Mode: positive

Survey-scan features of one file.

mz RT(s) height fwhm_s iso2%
154.973 162 1.0e1 4 -
143.953 163 1.1e1 2 -
505.216 163 2.2e1 3 -
442.189 163 7.1e0 5 -
282.155 164 1.9e1 4 -
317.180 164 1.7e1 3 -
116.072 164 1.2e1 9 -
569.136 165 7.1e0 4 -
111.022 165 1.8e1 6 -
516.228 166 3.7e1 5 -
229.116 166 2.3e1 3 -
186.957 166 3.1e1 8 -
423.190 166 1.3e1 4 -
546.276 166 1.0e1 3 -
331.009 167 3.2e1 3 -
158.083 167 2.4e1 6 -
111.018 167 1.8e1 13 -
130.968 168 4.4e1 44 -
141.960 168 3.6e1 9 -
128.956 169 3.7e1 8 -
379.964 169 7.1e0 5 -
132.103 171 5.0e1 3 -
159.031 171 3.6e1 3 -
220.062 171 2.0e1 5 -
103.039 171 9.1e0 6 -
112.016 172 8.1e0 4 -
816.428 172 1.2e1 5 -
326.212 172 8.1e0 4 -
143.118 173 1.8e1 2 -
114.973 173 1.1e1 6 -
600.172 173 7.5e0 4 -
102.013 174 9.1e0 4 -
229.153 175 5.5e1 7 -
112.968 175 8.2e0 7 -
247.135 175 5.5e1 3 -
100.509 175 9.1e0 4 -
202.951 175 7.1e0 3 -
135.100 176 2.4e1 4 -
388.211 177 1.7e1 2 -
229.158 177 5.9e1 7 -
359.239 178 3.3e1 5 -
128.954 179 3.3e1 11 -
189.051 179 1.7e1 4 -
112.020 179 1.0e1 4 -
110.018 179 7.1e0 13 -
158.003 180 1.9e1 11 -
331.198 180 9.3e0 3 -
128.951 181 3.5e1 11 -
787.187 181 3.4e1 4 -
143.965 181 8.1e0 4 -
159.968 181 7.1e0 5 -
424.182 181 7.1e0 5 -
468.171 182 1.3e1 3 -
141.962 183 3.4e1 16 -
111.021 183 2.1e1 10 -
112.016 184 9.1e0 5 -
112.960 184 8.1e0 6 -
111.515 184 6.1e0 3 -
232.178 185 1.8e1 3 -
102.012 185 8.1e0 4 -
295.167 185 2.9e1 3 -
331.199 186 1.5e1 3 -
149.046 186 1.1e1 3 -
274.178 186 3.0e1 2 -
516.235 186 1.2e1 4 -
265.157 187 5.9e1 3 -
379.130 187 1.6e1 4 -
309.153 188 2.4e1 3 -
114.975 188 1.5e1 7 -
186.957 189 3.2e1 17 -
230.161 189 2.1e1 5 -
141.958 189 3.8e1 5 -
261.145 191 4.2e1 3 -
130.063 191 1.5e1 2 -
237.089 192 3.1e1 3 -
192.066 192 1.8e1 4 -
274.179 192 1.6e1 3 -
494.228 192 7.1e0 5 -
115.964 193 9.9e0 5 -
406.139 193 6.0e1 2 -
207.067 193 4.7e1 3 -
411.088 193 2.5e1 3 -
347.199 193 7.1e0 3 -
286.182 193 7.1e0 5 -
309.166 194 1.7e1 3 -
308.164 194 2.5e1 5 -
112.961 194 1.0e1 11 -
166.085 195 2.7e1 4 -
419.237 195 1.4e1 5 -
112.014 195 9.1e0 4 -
110.019 196 9.1e0 5 -
111.987 197 1.3e1 4 -
611.332 197 1.2e1 5 -
145.936 197 1.0e1 6 -
163.102 198 9.1e0 5 -
128.956 199 3.7e1 10 -
419.130 199 2.0e1 4 -
231.073 199 8.1e0 4 -
325.124 199 7.1e0 5 -
130.969 200 5.0e1 32 -
